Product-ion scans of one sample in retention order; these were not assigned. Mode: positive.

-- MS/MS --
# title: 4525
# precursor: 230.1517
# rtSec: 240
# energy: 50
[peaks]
70.0651; 100 / 71.0683; 50

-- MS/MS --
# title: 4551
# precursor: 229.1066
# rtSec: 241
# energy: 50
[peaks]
70.0650; 100

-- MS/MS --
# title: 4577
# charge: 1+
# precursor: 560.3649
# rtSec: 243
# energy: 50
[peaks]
70.0650; 100 / 86.0965; 15 / 116.0702; 9 / 229.1549; 41

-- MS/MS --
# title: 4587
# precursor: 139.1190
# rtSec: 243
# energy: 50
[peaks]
47.0533; 14 / 57.0584; 9 / 73.0676; 8 / 92.1102; 100

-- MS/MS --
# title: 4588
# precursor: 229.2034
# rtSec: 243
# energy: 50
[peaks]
70.0650; 100

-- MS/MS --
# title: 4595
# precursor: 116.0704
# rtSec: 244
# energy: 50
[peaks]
70.0650; 100 / 116.0705; 20

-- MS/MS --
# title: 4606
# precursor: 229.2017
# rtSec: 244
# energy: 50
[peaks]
70.0651; 100

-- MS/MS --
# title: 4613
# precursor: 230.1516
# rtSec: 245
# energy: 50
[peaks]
70.0651; 100 / 71.0684; 51

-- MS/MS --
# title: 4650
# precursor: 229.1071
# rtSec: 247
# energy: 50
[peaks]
70.0651; 100

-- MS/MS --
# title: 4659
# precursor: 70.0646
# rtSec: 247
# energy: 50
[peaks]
41.0386; 1 / 43.0542; 1 / 68.0492; 1 / 70.0651; 100

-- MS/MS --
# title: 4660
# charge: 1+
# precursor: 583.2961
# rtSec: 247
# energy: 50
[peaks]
70.0651; 89 / 74.0711; 100 / 86.0970; 17 / 229.1556; 17

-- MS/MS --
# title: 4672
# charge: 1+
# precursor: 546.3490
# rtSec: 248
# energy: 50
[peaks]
70.0651; 100 / 228.4050; 93 / 228.4357; 34 / 229.1532; 18
275.4489; 17

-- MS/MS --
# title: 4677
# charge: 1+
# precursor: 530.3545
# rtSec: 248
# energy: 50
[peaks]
70.0651; 100 / 86.0966; 30 / 309.0544; 21 / 428.7895; 23

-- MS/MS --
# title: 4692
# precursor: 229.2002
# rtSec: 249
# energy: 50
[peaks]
70.0650; 100

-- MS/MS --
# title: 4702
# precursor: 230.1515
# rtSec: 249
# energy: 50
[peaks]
70.0650; 100 / 71.0683; 54

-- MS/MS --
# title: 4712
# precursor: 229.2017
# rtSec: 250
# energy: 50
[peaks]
70.0650; 100

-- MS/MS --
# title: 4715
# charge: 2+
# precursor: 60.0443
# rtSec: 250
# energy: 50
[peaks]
42.0337; 5 / 43.0178; 39 / 60.0443; 100

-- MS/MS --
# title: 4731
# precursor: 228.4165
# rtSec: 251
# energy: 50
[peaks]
70.0651; 100

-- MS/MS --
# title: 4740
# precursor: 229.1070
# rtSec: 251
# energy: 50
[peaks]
70.0650; 100

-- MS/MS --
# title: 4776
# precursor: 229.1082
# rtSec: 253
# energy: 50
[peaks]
70.0650; 100

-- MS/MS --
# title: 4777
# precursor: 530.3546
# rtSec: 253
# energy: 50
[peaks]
59.6970; 5 / 70.0650; 29 / 81.2847; 6 / 89.4356; 6
99.1765; 5 / 161.3031; 7 / 163.7624; 6 / 221.6369; 5
228.4174; 100 / 229.1552; 8 / 254.5274; 6

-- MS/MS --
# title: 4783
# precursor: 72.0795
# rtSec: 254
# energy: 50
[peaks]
55.0541; 100 / 57.0572; 15 / 72.0807; 94

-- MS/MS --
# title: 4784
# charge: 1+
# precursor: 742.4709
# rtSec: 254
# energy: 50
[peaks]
109.8514; 79 / 119.1059; 88 / 247.7761; 100 / 731.9367; 98

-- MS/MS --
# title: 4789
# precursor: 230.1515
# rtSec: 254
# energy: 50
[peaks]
70.0650; 100 / 71.0683; 52

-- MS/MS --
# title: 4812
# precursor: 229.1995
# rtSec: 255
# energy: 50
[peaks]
70.0650; 100

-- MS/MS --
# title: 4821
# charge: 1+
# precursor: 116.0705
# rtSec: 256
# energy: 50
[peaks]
70.0650; 100 / 116.0705; 19

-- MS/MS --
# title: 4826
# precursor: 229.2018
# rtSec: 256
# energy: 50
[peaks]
70.0650; 100

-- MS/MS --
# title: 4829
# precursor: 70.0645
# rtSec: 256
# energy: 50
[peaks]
41.0385; 1 / 43.0541; 1 / 68.0493; 1 / 70.0650; 100

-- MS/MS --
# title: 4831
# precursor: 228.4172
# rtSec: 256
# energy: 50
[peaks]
70.0650; 100

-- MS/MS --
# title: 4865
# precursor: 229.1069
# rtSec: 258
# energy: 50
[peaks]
70.0650; 100

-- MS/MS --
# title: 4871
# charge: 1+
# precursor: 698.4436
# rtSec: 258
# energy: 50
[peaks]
90.5815; 12 / 105.4240; 12 / 127.0865; 35 / 130.4010; 12
155.0815; 38 / 208.5788; 13 / 228.3535; 18 / 228.4089; 100
228.4559; 36 / 400.0453; 12

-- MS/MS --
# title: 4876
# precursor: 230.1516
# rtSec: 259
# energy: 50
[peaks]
70.0650; 100 / 71.0683; 50

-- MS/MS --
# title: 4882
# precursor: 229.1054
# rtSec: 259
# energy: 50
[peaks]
70.0650; 100

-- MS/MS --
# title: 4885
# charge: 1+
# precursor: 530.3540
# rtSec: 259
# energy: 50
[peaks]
70.0650; 100 / 86.0962; 29 / 108.0977; 16 / 172.8682; 15

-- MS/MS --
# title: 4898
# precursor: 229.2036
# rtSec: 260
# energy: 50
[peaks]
70.0650; 100

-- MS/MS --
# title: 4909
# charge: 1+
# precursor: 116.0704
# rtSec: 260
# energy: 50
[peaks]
70.0650; 100 / 116.0705; 22

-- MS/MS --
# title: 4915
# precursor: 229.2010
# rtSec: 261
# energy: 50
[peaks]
70.0650; 100

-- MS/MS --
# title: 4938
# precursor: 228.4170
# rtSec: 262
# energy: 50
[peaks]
70.0650; 100

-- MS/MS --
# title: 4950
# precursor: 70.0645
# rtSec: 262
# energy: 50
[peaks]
41.0385; 1 / 43.0541; 1 / 68.0492; 1 / 70.0650; 100

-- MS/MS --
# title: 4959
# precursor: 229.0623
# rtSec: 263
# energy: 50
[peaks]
70.0650; 100

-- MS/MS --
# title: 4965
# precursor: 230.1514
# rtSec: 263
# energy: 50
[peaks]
70.0650; 100 / 71.0683; 53

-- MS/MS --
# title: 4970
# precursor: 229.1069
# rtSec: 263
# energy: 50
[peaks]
70.0650; 100

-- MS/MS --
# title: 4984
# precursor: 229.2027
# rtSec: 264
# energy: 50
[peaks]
70.0650; 100

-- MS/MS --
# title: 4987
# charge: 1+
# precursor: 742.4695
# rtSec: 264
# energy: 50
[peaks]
171.1129; 10 / 205.6595; 9 / 219.4236; 9 / 228.4175; 100
349.5551; 8 / 556.1655; 11 / 641.0569; 10

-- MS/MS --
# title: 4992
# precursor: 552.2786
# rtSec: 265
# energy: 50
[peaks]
70.0652; 36 / 147.9599; 27 / 508.2545; 89 / 552.2827; 100

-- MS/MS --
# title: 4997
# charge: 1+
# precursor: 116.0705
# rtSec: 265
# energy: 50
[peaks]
70.0651; 100 / 116.0706; 20

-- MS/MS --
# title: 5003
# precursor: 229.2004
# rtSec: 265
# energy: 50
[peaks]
70.0650; 100

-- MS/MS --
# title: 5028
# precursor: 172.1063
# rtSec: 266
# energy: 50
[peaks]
109.0741; 14 / 126.1008; 100

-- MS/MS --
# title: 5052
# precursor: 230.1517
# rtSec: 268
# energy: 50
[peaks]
70.0650; 100 / 71.0683; 51

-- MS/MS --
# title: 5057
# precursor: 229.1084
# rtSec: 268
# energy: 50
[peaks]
70.0650; 100

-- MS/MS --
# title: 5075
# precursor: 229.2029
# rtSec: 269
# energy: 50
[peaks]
70.0650; 100

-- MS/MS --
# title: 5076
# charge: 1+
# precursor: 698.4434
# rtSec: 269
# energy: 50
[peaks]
86.0957; 27 / 127.0865; 100 / 155.0818; 58 / 274.1534; 29
344.7044; 30 / 456.7041; 26

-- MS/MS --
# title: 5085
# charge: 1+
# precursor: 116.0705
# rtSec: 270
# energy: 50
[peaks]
70.0650; 100 / 116.0705; 22

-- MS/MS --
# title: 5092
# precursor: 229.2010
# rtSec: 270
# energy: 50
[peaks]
70.0650; 100

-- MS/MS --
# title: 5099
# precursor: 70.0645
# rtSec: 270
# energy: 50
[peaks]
41.0385; 1 / 43.0542; 1 / 68.0494; 1 / 70.0650; 100

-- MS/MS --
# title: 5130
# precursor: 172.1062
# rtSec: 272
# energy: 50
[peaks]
109.0744; 17 / 126.1008; 100

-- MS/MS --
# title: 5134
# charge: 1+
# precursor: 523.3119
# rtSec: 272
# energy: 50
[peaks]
70.0652; 100 / 86.0964; 47 / 110.0710; 54 / 120.0813; 53
129.9527; 36 / 379.8193; 41

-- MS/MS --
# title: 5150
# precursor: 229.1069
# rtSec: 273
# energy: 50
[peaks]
70.0650; 100 / 86.0963; 6 / 116.0705; 7

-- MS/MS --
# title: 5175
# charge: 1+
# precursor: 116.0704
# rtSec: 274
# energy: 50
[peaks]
70.0650; 100 / 116.0705; 22

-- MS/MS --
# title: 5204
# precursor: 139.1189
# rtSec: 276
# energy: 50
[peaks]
46.0644; 5 / 47.0532; 19 / 92.1102; 100

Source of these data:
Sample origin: Escherichia coli
MS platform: Thermo Orbitrap Exploris 240
Material: culture supernatant
Strain: clinical isolate
Time: 0 h
Treatment: untreated growth control
Data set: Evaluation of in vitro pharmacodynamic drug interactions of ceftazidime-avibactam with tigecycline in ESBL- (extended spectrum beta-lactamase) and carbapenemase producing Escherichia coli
